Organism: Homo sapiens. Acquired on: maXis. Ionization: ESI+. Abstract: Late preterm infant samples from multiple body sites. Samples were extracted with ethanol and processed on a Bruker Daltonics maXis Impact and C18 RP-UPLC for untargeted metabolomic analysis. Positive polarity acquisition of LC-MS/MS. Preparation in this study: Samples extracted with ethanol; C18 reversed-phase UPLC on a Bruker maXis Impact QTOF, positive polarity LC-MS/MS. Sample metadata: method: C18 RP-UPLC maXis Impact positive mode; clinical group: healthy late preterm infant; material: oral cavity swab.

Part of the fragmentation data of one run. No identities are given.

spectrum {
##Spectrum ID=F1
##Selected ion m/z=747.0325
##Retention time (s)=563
m/z (Th)	intensity
99.0811	0.06
108.0877	0.07
115.0766	0.09
117.0919	0.35
157.1016	0.11
157.1212	0.11
175.1334	0.27
184.0730	1.00
186.1244	0.15
215.1654	0.04
233.1726	0.14
291.2184	0.05
313.1989	0.10
331.2108	0.09
337.1023	0.08
371.2424	0.06
389.2519	0.27
390.2511	0.05
429.2836	0.04
447.2943	0.30
448.2960	0.11
503.3205	0.04
505.3377	0.21
506.3382	0.08
561.3616	0.04
563.3743	0.24
564.3849	0.06
603.5359	0.11
604.5348	0.06
605.5456	0.05
621.4203	0.21
622.4175	0.07
679.4622	0.10
680.4627	0.07
737.5013	0.11
745.5151	0.04
}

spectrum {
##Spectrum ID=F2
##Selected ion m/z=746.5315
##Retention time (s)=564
m/z (Th)	intensity
81.0327	0.07
99.0806	0.11
108.0873	0.12
115.0765	0.14
117.0920	0.56
157.1040	0.17
157.1223	0.18
175.1331	0.55
184.0730	1.00
186.1246	0.15
233.1747	0.23
255.1561	0.08
291.2147	0.09
313.1972	0.17
331.2091	0.13
371.2409	0.11
389.2511	0.50
390.2518	0.08
429.2806	0.07
445.2751	0.08
447.2937	0.47
448.2963	0.16
487.3257	0.07
503.3201	0.09
505.3367	0.48
506.3373	0.10
561.3616	0.09
563.3788	0.38
564.3773	0.08
603.5378	0.07
621.4218	0.28
622.4229	0.11
679.4581	0.22
680.4729	0.09
737.5004	0.22
738.4980	0.09
}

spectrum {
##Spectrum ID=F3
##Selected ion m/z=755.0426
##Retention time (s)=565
m/z (Th)	intensity
81.0335	0.16
99.0813	0.15
115.0755	0.18
117.0921	0.78
157.1022	0.45
157.1225	0.32
175.1335	0.91
184.0743	0.45
186.1242	0.37
215.1452	0.16
233.1743	0.55
244.1646	0.18
291.2156	0.17
313.2014	0.34
331.2131	0.27
337.1063	0.18
371.2433	0.23
389.2523	0.83
390.2563	0.19
429.2791	0.14
445.2370	0.18
445.2755	0.16
447.2919	0.99
448.2974	0.27
503.3238	0.13
505.3351	1.00
506.3430	0.25
561.3604	0.18
563.3800	0.76
564.3840	0.16
619.3996	0.13
621.4180	0.66
622.4210	0.22
679.4601	0.67
680.4662	0.17
737.5046	0.48
}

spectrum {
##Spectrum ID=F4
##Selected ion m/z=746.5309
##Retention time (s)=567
m/z (Th)	intensity
87.0452	0.14
99.0815	0.16
108.0862	0.15
115.0758	0.38
117.0917	1.00
157.1039	0.27
157.1227	0.30
175.1331	0.77
184.0734	0.85
186.1241	0.22
233.1748	0.35
291.2198	0.10
313.1987	0.20
331.2091	0.27
337.1033	0.08
371.2393	0.14
387.2346	0.10
389.2516	0.68
390.2561	0.16
429.2857	0.11
445.2761	0.13
447.2925	0.83
448.2947	0.23
503.3189	0.14
505.3349	0.64
506.3362	0.17
561.3628	0.18
563.3790	0.56
564.3777	0.19
619.4070	0.15
621.4193	0.49
622.4259	0.22
679.4631	0.46
680.4639	0.15
737.5059	0.34
738.5079	0.15
}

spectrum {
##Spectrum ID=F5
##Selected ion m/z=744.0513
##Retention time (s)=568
m/z (Th)	intensity
81.0322	0.12
87.0460	0.15
99.0820	0.22
108.0868	0.14
115.0759	0.59
117.0919	0.91
157.1043	0.35
157.1230	0.39
175.1330	0.66
184.0739	1.00
186.1238	0.15
233.1750	0.34
313.1986	0.19
331.2093	0.24
371.2421	0.21
387.2343	0.16
389.2517	0.69
390.2545	0.12
445.2767	0.19
447.2930	0.83
448.3004	0.24
503.3210	0.22
505.3333	0.65
506.3404	0.13
561.3676	0.12
563.3768	0.73
564.3781	0.15
619.4019	0.17
621.4197	0.54
622.4233	0.14
677.4412	0.13
679.4622	0.49
680.4652	0.15
737.5010	0.30
738.5000	0.12
742.5006	0.13
}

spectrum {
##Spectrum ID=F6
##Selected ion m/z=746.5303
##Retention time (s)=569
m/z (Th)	intensity
87.0454	0.13
99.0809	0.25
108.0881	0.17
115.0758	0.80
117.0916	0.82
157.1037	0.25
157.1221	0.29
175.1327	0.65
177.1193	0.09
184.0733	1.00
185.1160	0.10
186.1243	0.18
233.1748	0.33
255.1566	0.11
313.1993	0.20
331.2092	0.24
337.1035	0.11
371.2407	0.08
387.2354	0.25
389.2513	0.67
445.2780	0.23
447.2919	0.69
448.2950	0.17
503.3179	0.23
505.3351	0.66
506.3431	0.16
561.3578	0.11
563.3780	0.54
564.3807	0.16
619.4060	0.14
621.4211	0.44
622.4233	0.16
679.4605	0.38
680.4635	0.10
737.5068	0.35
738.5055	0.12
}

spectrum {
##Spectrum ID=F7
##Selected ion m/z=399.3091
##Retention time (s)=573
m/z (Th)	intensity
115.9645	0.10
117.9597	0.06
133.9747	0.10
397.2916	0.05
399.3100	1.00
}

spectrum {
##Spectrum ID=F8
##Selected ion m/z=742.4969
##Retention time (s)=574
m/z (Th)	intensity
81.0330	0.02
87.0461	0.05
99.0817	0.03
108.0874	0.02
115.0746	0.03
117.0903	0.03
157.1055	0.01
175.1301	0.03
184.0735	0.20
186.1249	0.01
200.1211	0.02
203.1246	0.02
233.1769	0.02
331.2174	0.03
337.1019	0.04
365.1396	0.02
387.2352	0.02
389.2565	0.03
417.2402	0.02
445.2691	0.02
447.2914	0.02
475.2815	0.02
505.3316	0.03
534.3352	0.02
561.3618	0.02
563.3745	0.03
564.3791	0.01
603.5358	0.03
621.4245	0.02
622.4190	0.01
679.4569	0.02
719.4905	0.04
719.9938	0.02
737.5071	0.02
739.5132	0.03
742.4980	1.00
}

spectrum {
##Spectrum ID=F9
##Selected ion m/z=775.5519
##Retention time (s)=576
m/z (Th)	intensity
99.0814	0.32
115.0752	0.29
117.0915	0.96
157.1046	0.30
157.1229	0.39
175.1325	1.00
184.0734	0.50
186.1249	0.42
215.1451	0.20
233.1743	0.48
291.2169	0.17
313.2003	0.20
331.2081	0.27
337.1052	0.13
349.2596	0.12
371.2431	0.18
389.2509	0.78
390.2544	0.25
445.2806	0.15
447.2954	0.94
448.2986	0.27
487.3207	0.13
503.3189	0.17
505.3394	0.70
506.3431	0.19
563.3780	0.64
564.3810	0.18
619.4012	0.14
621.4143	0.53
622.4232	0.22
677.4470	0.16
679.4599	0.52
680.4692	0.16
735.4869	0.14
737.4999	0.31
738.5090	0.20
}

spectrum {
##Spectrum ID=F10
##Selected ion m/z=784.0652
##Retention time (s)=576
m/z (Th)	intensity
81.0331	0.14
99.0798	0.15
108.0875	0.18
115.0766	0.27
117.0917	0.69
137.1055	0.09
157.1063	0.21
157.1210	0.28
175.1334	0.72
176.1385	0.09
184.0735	1.00
186.1248	0.21
206.1404	0.10
215.1432	0.15
233.1747	0.36
244.1650	0.15
273.1843	0.14
291.2175	0.14
313.1998	0.21
331.2064	0.14
371.2433	0.10
389.2518	0.52
390.2542	0.11
445.2769	0.08
447.2942	0.69
448.2950	0.11
505.3356	0.68
506.3373	0.17
563.3762	0.54
564.3821	0.13
621.4178	0.43
622.4161	0.16
679.4618	0.40
680.4606	0.13
737.5027	0.29
738.5154	0.11
}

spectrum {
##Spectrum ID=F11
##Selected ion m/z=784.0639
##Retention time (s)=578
m/z (Th)	intensity
81.0322	0.14
87.0451	0.19
99.0827	0.16
108.0881	0.16
115.0755	0.40
117.0920	0.96
137.1057	0.16
157.1041	0.40
157.1207	0.33
175.1333	0.82
184.0738	1.00
186.1251	0.59
206.1380	0.14
215.1481	0.22
233.1750	0.49
244.1628	0.13
291.2171	0.17
313.1992	0.18
331.2125	0.22
371.2438	0.18
389.2510	0.68
447.2927	0.80
448.2978	0.21
503.3169	0.16
505.3348	0.90
506.3370	0.29
563.3788	0.77
564.3817	0.21
603.4078	0.12
619.4056	0.13
621.4191	0.53
622.4208	0.24
679.4613	0.63
680.4633	0.17
737.5001	0.40
738.5012	0.15
}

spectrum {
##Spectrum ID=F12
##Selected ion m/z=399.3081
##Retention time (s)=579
m/z (Th)	intensity
115.9641	0.15
117.9622	0.09
133.9729	0.09
135.9719	0.04
149.9859	0.06
177.9835	0.04
247.9346	0.04
373.9602	0.05
399.3084	1.00
}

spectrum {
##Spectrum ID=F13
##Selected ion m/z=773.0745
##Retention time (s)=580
m/z (Th)	intensity
87.0457	0.11
99.0817	0.24
108.0881	0.19
115.0763	0.57
117.0915	1.00
157.1046	0.25
157.1220	0.32
175.1329	0.82
184.0729	0.22
186.1238	0.26
215.1443	0.11
233.1752	0.44
291.2192	0.13
313.1973	0.21
331.2085	0.24
371.2406	0.14
387.2347	0.22
389.2509	0.74
445.2773	0.24
447.2934	0.81
448.2951	0.16
503.3241	0.19
505.3352	0.70
506.3393	0.20
561.3616	0.20
563.3784	0.52
564.3806	0.21
619.4008	0.15
621.4177	0.62
622.4282	0.12
677.4436	0.13
679.4625	0.46
680.4651	0.16
737.5033	0.35
738.5135	0.12
771.5209	0.32
}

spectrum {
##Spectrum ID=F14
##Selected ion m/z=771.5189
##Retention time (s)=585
m/z (Th)	intensity
81.0307	0.02
87.0446	0.05
99.0810	0.02
101.0951	0.02
115.0755	0.07
117.0915	0.04
157.1028	0.02
157.1234	0.05
175.1334	0.05
184.0735	0.08
203.1307	0.02
233.1759	0.03
313.2012	0.02
331.2082	0.02
337.1041	0.04
365.1413	0.02
387.2380	0.03
389.2497	0.03
417.2439	0.04
418.2425	0.02
447.2927	0.04
475.2915	0.02
503.3158	0.02
505.3382	0.04
561.3545	0.02
563.3780	0.05
564.3934	0.02
619.4082	0.02
621.4177	0.03
622.4172	0.02
679.4668	0.04
737.4933	0.03
738.5037	0.02
748.5113	0.02
749.0284	0.02
771.5168	1.00
}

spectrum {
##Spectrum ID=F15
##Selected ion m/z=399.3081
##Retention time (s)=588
m/z (Th)	intensity
115.9647	0.17
116.9730	0.10
133.9763	0.17
337.1095	0.05
396.4577	0.07
399.3081	1.00
}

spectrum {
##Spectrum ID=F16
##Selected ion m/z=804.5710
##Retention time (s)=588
m/z (Th)	intensity
87.0455	0.17
99.0820	0.18
101.0973	0.11
115.0756	0.29
117.0914	0.72
157.1065	0.22
157.1220	0.31
175.1339	0.61
186.1226	0.27
233.1751	0.45
244.1669	0.16
255.1595	0.12
313.1983	0.17
331.2071	0.19
371.2440	0.17
389.2515	0.53
438.2885	0.15
445.2781	0.11
447.2922	0.68
448.2946	0.16
467.3066	0.12
503.3177	0.13
505.3351	0.56
525.3526	0.11
561.3648	0.16
563.3777	0.44
564.3813	0.13
621.4215	0.47
622.4162	0.18
679.4652	0.41
680.4629	0.21
737.5005	0.43
738.5045	0.16
795.5399	0.37
796.5418	0.11
802.8878	1.00
}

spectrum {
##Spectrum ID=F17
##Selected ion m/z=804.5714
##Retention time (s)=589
m/z (Th)	intensity
87.0461	0.13
99.0820	0.30
108.0868	0.16
115.0758	0.39
117.0919	1.00
157.1048	0.33
157.1208	0.34
175.1331	0.76
186.1244	0.42
233.1749	0.36
291.2155	0.19
313.1995	0.15
331.2086	0.30
371.2421	0.18
387.2321	0.11
389.2503	0.60
390.2542	0.17
429.2826	0.11
445.2808	0.13
447.2929	0.77
448.2980	0.25
503.3178	0.17
505.3344	0.70
506.3380	0.25
563.3774	0.52
564.3745	0.14
621.4205	0.53
622.4185	0.15
677.4439	0.11
679.4636	0.43
680.4677	0.20
737.5035	0.43
738.5021	0.19
795.5475	0.30
796.5468	0.14
802.8897	0.84
}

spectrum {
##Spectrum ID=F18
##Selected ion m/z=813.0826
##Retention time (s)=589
m/z (Th)	intensity
81.0350	0.12
87.0451	0.15
99.0820	0.32
115.0761	0.20
117.0913	0.62
137.1066	0.12
157.1036	0.40
157.1224	0.36
175.1338	0.60
186.1247	0.54
206.1400	0.14
215.1479	0.25
233.1748	0.58
244.1667	0.13
291.2167	0.12
313.1971	0.16
331.2090	0.29
337.1048	0.19
371.2419	0.16
389.2507	0.61
445.2772	0.14
447.2914	1.00
448.2997	0.25
503.3169	0.12
505.3338	0.89
506.3384	0.17
563.3773	0.80
564.3792	0.23
621.4212	0.72
622.4166	0.19
679.4617	0.72
680.4672	0.16
737.5039	0.57
738.5095	0.22
795.5416	0.39
796.5499	0.16
}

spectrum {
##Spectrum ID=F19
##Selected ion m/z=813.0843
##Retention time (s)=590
m/z (Th)	intensity
87.0453	0.18
99.0821	0.28
115.0767	0.40
117.0913	0.93
157.1066	0.46
157.1199	0.44
175.1333	0.89
176.1387	0.14
186.1241	0.70
215.1445	0.35
233.1744	0.45
244.1665	0.27
273.1883	0.14
313.1973	0.23
331.2086	0.34
337.1059	0.14
371.2404	0.13
389.2510	0.76
390.2519	0.23
445.2797	0.20
447.2931	1.00
448.2959	0.19
505.3358	0.95
506.3343	0.36
561.3635	0.15
563.3763	0.89
564.3782	0.24
619.4061	0.14
621.4191	0.88
622.4226	0.43
679.4631	0.71
680.4708	0.28
737.5049	0.52
738.5069	0.30
795.5430	0.47
796.5557	0.19
}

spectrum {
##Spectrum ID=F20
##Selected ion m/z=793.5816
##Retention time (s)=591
m/z (Th)	intensity
59.0529	0.08
79.0690	0.09
87.0463	0.34
99.0820	0.39
101.0962	0.08
108.0869	0.70
115.0756	0.45
117.0916	1.00
118.0956	0.10
137.1075	0.44
157.1236	0.59
158.1272	0.07
159.1381	0.08
166.1294	0.20
175.1335	0.86
176.1366	0.09
186.1250	0.13
195.1504	0.08
204.1553	0.09
233.1748	0.49
234.1775	0.10
291.2188	0.17
309.2258	0.09
337.1015	0.13
367.2695	0.10
389.2593	0.08
425.3120	0.18
438.2896	0.13
438.7906	0.08
467.3085	0.15
496.3337	0.13
525.3542	0.08
554.3726	0.08
583.3893	0.08
621.4133	0.08
679.4661	0.08
}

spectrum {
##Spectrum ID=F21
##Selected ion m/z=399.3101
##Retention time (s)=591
m/z (Th)	intensity
115.9641	0.08
117.9597	0.04
118.9705	0.04
131.9750	0.04
133.9744	0.11
393.9600	0.03
399.3092	1.00
}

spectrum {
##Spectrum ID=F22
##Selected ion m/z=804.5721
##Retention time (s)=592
m/z (Th)	intensity
87.0459	0.14
99.0807	0.34
108.0874	0.20
115.0761	0.49
117.0918	1.00
157.1063	0.30
157.1225	0.49
175.1331	0.79
186.1253	0.41
233.1741	0.54
313.1978	0.25
331.2109	0.28
371.2405	0.18
387.2325	0.16
389.2511	0.71
390.2533	0.15
445.2791	0.23
447.2938	0.85
448.2965	0.21
503.3162	0.22
505.3367	0.86
506.3368	0.22
561.3605	0.22
563.3782	0.83
564.3793	0.34
619.4031	0.18
621.4222	0.67
622.4174	0.23
679.4614	0.60
680.4635	0.28
737.5045	0.44
738.5074	0.22
795.5459	0.34
796.5488	0.15
801.0469	0.19
802.8857	0.58
}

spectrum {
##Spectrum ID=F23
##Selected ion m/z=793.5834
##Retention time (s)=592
m/z (Th)	intensity
59.0520	0.06
87.0458	0.27
97.0655	0.05
99.0815	0.31
108.0868	0.68
115.0762	0.60
117.0918	1.00
137.1075	0.28
157.1232	0.37
159.1382	0.10
166.1281	0.16
173.1183	0.09
175.1326	0.86
176.1362	0.09
184.0754	0.10
195.1503	0.07
233.1755	0.46
234.1806	0.06
291.2149	0.15
309.2331	0.08
337.1050	0.11
367.2681	0.06
389.2486	0.08
409.2724	0.06
425.3106	0.10
438.2882	0.12
447.2934	0.11
467.3129	0.06
483.3466	0.07
496.3339	0.07
496.8320	0.11
505.3407	0.06
525.3493	0.06
563.3724	0.06
612.4163	0.05
737.4949	0.08
}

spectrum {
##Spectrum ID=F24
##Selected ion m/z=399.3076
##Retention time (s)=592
m/z (Th)	intensity
115.9644	0.14
116.9698	0.04
117.9575	0.04
133.9743	0.04
159.9693	0.04
358.0059	0.03
399.3086	1.00
}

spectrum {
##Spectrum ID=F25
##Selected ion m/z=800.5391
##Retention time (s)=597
m/z (Th)	intensity
87.0465	0.12
99.0817	0.06
108.0877	0.05
115.0770	0.07
117.0918	0.13
157.1228	0.09
175.1344	0.11
186.1271	0.07
233.1743	0.06
313.1968	0.07
337.1042	0.05
389.2525	0.07
409.2589	0.04
417.2492	0.05
438.2935	0.06
438.7968	0.05
447.2961	0.11
467.8152	0.04
475.2875	0.04
496.3304	0.06
496.8334	0.03
503.3179	0.04
505.3308	0.11
525.3583	0.04
525.8597	0.04
554.3749	0.04
563.3818	0.10
591.3765	0.04
621.4192	0.09
677.4474	0.04
679.4594	0.12
737.5050	0.07
738.4955	0.03
795.5448	0.05
796.5388	0.03
800.5400	1.00
}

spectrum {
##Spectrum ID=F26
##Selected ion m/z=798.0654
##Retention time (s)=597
m/z (Th)	intensity
87.0450	0.52
99.0814	0.33
108.0866	0.20
115.0759	0.32
117.0908	0.62
157.1090	0.26
175.1328	1.00
186.1301	0.27
200.1204	0.24
233.1727	0.31
313.2015	0.28
351.2263	0.21
380.2476	0.24
380.7474	0.22
389.2504	0.37
409.2708	0.35
438.2902	0.84
438.7863	0.39
447.2850	0.45
467.3155	0.63
467.8100	0.30
496.3302	0.52
496.8338	0.36
505.3377	0.41
525.3495	0.41
525.8517	0.35
526.3592	0.26
533.3335	0.26
554.3781	0.29
554.8824	0.25
563.3749	0.25
621.4242	0.36
641.4304	0.22
679.4551	0.44
737.5160	0.35
795.5483	0.44
}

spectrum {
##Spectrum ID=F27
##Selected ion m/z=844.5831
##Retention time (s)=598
m/z (Th)	intensity
115.0766	0.05
117.0912	0.05
157.1020	0.03
175.1333	0.03
186.1229	0.03
233.1762	0.04
331.2106	0.03
337.1068	0.05
389.2532	0.08
390.2607	0.03
447.2924	0.09
505.3346	0.10
561.3702	0.02
563.3783	0.04
621.4224	0.03
622.4163	0.02
679.4581	0.04
680.4545	0.03
737.5063	0.07
738.4920	0.03
844.5861	1.00
}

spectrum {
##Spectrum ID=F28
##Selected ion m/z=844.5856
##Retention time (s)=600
m/z (Th)	intensity
87.0452	0.01
99.0814	0.01
115.0763	0.01
117.0925	0.05
157.1026	0.01
175.1332	0.06
176.1365	0.01
186.1218	0.03
215.1430	0.01
233.1750	0.04
244.1680	0.01
273.1899	0.01
302.2035	0.01
313.1993	0.02
331.2093	0.02
337.1096	0.02
338.1084	0.01
371.2385	0.02
389.2501	0.05
390.2515	0.02
445.2830	0.01
447.2925	0.07
448.2974	0.02
505.3364	0.04
506.3367	0.03
563.3752	0.06
564.3801	0.03
621.4208	0.05
622.4166	0.02
679.4636	0.05
680.4586	0.03
737.5084	0.03
738.5046	0.01
795.5493	0.04
796.5432	0.01
844.5839	1.00
}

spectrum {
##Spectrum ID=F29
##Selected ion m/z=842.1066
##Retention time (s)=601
m/z (Th)	intensity
87.0475	0.22
99.0824	0.29
117.0920	1.00
137.1067	0.27
157.1070	0.29
157.1231	0.63
159.1371	0.20
175.1338	0.98
186.1253	0.65
215.1496	0.29
233.1749	0.86
244.1674	0.38
273.1885	0.29
291.2167	0.22
313.2006	0.22
331.2080	0.48
337.1050	0.36
389.2516	0.85
390.2570	0.31
445.2775	0.19
447.2943	0.95
448.2932	0.31
503.3178	0.19
505.3390	0.89
506.3375	0.21
561.3615	0.21
563.3766	0.92
564.3785	0.39
621.4251	0.79
622.4205	0.27
679.4689	0.81
680.4654	0.39
737.5062	0.80
738.5113	0.43
795.5457	0.69
796.5447	0.21
}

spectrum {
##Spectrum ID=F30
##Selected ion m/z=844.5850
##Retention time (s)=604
m/z (Th)	intensity
87.0471	0.01
99.0812	0.02
115.0777	0.01
117.0912	0.04
157.1048	0.03
175.1334	0.04
176.1362	0.01
186.1242	0.04
215.1465	0.02
233.1765	0.02
244.1661	0.02
302.2070	0.01
313.1999	0.01
331.2095	0.02
337.1031	0.01
371.2398	0.02
389.2494	0.05
445.2761	0.01
447.2940	0.05
448.2941	0.01
503.3197	0.01
505.3328	0.05
506.3365	0.02
561.3554	0.01
563.3756	0.07
564.3777	0.02
621.4201	0.06
622.4246	0.02
679.4619	0.05
680.4606	0.02
737.5069	0.04
738.5035	0.02
795.5456	0.02
796.5494	0.01
842.5936	0.01
844.5830	1.00
}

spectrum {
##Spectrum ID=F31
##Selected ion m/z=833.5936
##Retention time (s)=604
m/z (Th)	intensity
87.0450	0.23
99.0817	0.30
108.0864	0.23
115.0770	0.42
117.0916	1.00
157.1041	0.39
157.1231	0.45
175.1330	1.00
186.1245	0.61
206.1398	0.18
233.1752	0.39
291.2169	0.18
313.1989	0.28
331.2064	0.26
371.2436	0.14
389.2516	0.96
390.2545	0.14
447.2933	0.75
448.2977	0.17
503.3183	0.22
505.3353	0.77
506.3344	0.26
561.3625	0.22
563.3743	0.54
564.3782	0.25
619.4056	0.14
621.4166	0.71
679.4603	0.57
680.4628	0.32
737.5033	0.47
738.5042	0.23
795.5443	0.35
796.5406	0.23
829.5653	0.17
830.0698	0.32
830.5616	0.29
}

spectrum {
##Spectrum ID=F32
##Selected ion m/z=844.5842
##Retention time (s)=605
m/z (Th)	intensity
87.0457	0.01
99.0817	0.03
115.0749	0.02
117.0918	0.06
157.1048	0.03
157.1230	0.02
175.1331	0.05
186.1240	0.03
215.1468	0.02
233.1753	0.03
244.1676	0.02
273.1908	0.02
313.2000	0.01
331.2126	0.01
371.2401	0.02
387.2382	0.01
389.2517	0.06
390.2521	0.01
447.2913	0.07
448.2932	0.02
505.3343	0.06
506.3342	0.02
561.3552	0.01
563.3762	0.06
564.3785	0.03
621.4197	0.06
622.4309	0.02
679.4622	0.05
680.4598	0.02
737.5024	0.04
738.5048	0.02
795.5453	0.04
796.5513	0.01
842.1063	0.01
843.0820	0.01
844.5848	1.00
}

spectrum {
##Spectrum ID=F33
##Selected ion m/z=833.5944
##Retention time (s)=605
m/z (Th)	intensity
87.0462	0.15
99.0824	0.20
115.0761	0.42
117.0919	1.00
157.1051	0.21
157.1224	0.35
175.1330	0.68
186.1237	0.34
206.1400	0.13
233.1750	0.58
313.1984	0.15
331.2108	0.25
371.2473	0.16
387.2366	0.13
389.2492	0.62
390.2559	0.20
445.2785	0.14
447.2925	0.57
448.2991	0.13
505.3348	0.51
506.3414	0.21
563.3761	0.72
564.3807	0.21
619.4076	0.17
621.4169	0.54
622.4253	0.21
679.4631	0.54
680.4656	0.17
737.5027	0.35
738.5127	0.15
795.5468	0.38
796.5500	0.17
829.5578	0.20
830.0649	0.42
830.5652	0.35
831.0632	0.18
}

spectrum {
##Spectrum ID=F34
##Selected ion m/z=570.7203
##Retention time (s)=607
m/z (Th)	intensity
117.0917	0.03
155.0807	0.04
174.0727	0.08
175.0702	0.03
203.0905	0.04
204.0932	0.04
205.0952	0.03
232.1125	0.05
247.0445	0.03
249.0574	0.03
251.0604	0.04
307.1017	0.03
337.1054	0.04
365.1511	0.03
371.2409	0.02
389.2565	0.05
438.2894	0.02
447.2951	0.05
467.3192	0.03
481.2435	0.03
505.3328	0.05
539.2756	0.03
563.3818	0.04
570.7176	1.00
}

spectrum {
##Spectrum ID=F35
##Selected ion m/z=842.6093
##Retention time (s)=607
m/z (Th)	intensity
99.0826	0.14
108.0860	0.14
115.0767	0.38
117.0909	0.72
118.0971	0.12
157.1017	0.32
157.1206	0.34
166.1280	0.10
175.1340	0.72
186.1239	0.42
197.1173	0.13
206.1407	0.11
215.1484	0.12
233.1751	0.24
244.1634	0.17
313.2002	0.31
331.2077	0.31
337.1080	0.18
338.1138	0.14
371.2377	0.10
389.2527	0.68
447.2950	1.00
448.2975	0.15
505.3361	0.61
506.3395	0.21
561.3679	0.16
563.3787	0.67
564.3755	0.31
621.4195	0.56
622.4267	0.21
679.4631	0.53
680.4624	0.30
737.4987	0.49
738.5098	0.31
795.5504	0.30
796.5522	0.18
}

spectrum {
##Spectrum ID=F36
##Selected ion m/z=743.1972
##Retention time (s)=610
m/z (Th)	intensity
115.0742	0.61
157.1026	0.72
157.1230	0.80
175.1354	0.76
232.1163	0.46
337.1041	1.00
380.2459	0.53
389.2486	0.67
409.2653	0.68
438.2885	0.85
438.7940	0.62
447.2960	0.74
467.3150	0.85
496.8345	0.65
505.3351	0.70
525.3527	0.86
554.3729	0.78
563.3816	0.58
583.3906	0.49
621.4189	0.89
679.4562	0.72
737.5051	0.70
}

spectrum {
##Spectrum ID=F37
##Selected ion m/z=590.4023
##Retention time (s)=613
m/z (Th)	intensity
117.0933	0.04
157.1060	0.02
174.0738	0.04
175.0713	0.05
175.1306	0.02
203.0926	0.05
204.0894	0.02
209.0331	0.03
232.1173	0.04
233.1155	0.02
249.0630	0.06
313.1977	0.02
331.2089	0.02
342.2162	0.02
351.2289	0.02
365.1447	0.03
380.2463	0.03
389.2499	0.05
447.2962	0.04
448.2953	0.02
467.3060	0.02
483.2286	0.03
505.3314	0.07
506.3445	0.03
563.3757	0.06
564.3773	0.04
590.4028	1.00
}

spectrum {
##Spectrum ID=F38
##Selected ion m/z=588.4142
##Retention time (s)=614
m/z (Th)	intensity
117.0909	0.28
174.0710	0.49
175.1353	0.23
203.0916	0.33
204.0904	0.23
232.1149	0.75
247.0448	0.29
249.0632	0.27
261.1342	0.31
307.1061	0.34
313.2018	0.17
331.1998	0.18
387.2350	0.20
389.2500	0.48
409.2689	0.40
409.7659	0.18
438.7866	0.22
447.2937	0.44
448.3043	0.20
467.8123	0.22
496.3333	0.21
503.3232	0.20
505.3356	0.67
525.3560	0.18
558.0187	1.00
563.3795	0.42
586.0518	0.54
}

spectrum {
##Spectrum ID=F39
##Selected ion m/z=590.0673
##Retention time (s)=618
m/z (Th)	intensity
115.0752	0.02
117.0910	0.02
155.0799	0.02
174.0712	0.05
175.0713	0.02
175.1332	0.02
203.0928	0.06
204.0915	0.03
209.0269	0.02
232.1135	0.04
233.1760	0.02
247.0484	0.03
249.0612	0.02
261.1363	0.03
305.0892	0.02
307.1040	0.03
313.2008	0.02
331.2112	0.02
365.1451	0.03
371.2352	0.01
389.2529	0.04
409.2701	0.02
423.1875	0.02
438.2918	0.03
447.2919	0.07
467.3116	0.02
496.3376	0.01
505.3377	0.05
539.2733	0.02
563.3758	0.05
590.0671	1.00
}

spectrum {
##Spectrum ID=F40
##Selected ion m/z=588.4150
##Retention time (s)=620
m/z (Th)	intensity
87.0452	0.25
99.0812	0.29
117.0908	0.37
155.0788	0.36
174.0729	0.74
175.0668	0.29
175.1340	0.28
186.1243	0.35
203.0956	0.66
232.1156	0.83
233.1786	0.27
249.0647	0.25
261.1337	0.54
290.1562	0.34
331.2113	0.26
365.1386	0.32
371.2449	0.25
389.2519	0.47
409.2630	0.25
447.2924	0.67
455.9863	0.21
496.3350	0.28
505.3394	0.57
506.3381	0.39
525.3553	0.19
558.0168	1.00
559.0156	0.33
563.3715	0.44
583.3904	0.20
586.0460	0.38
}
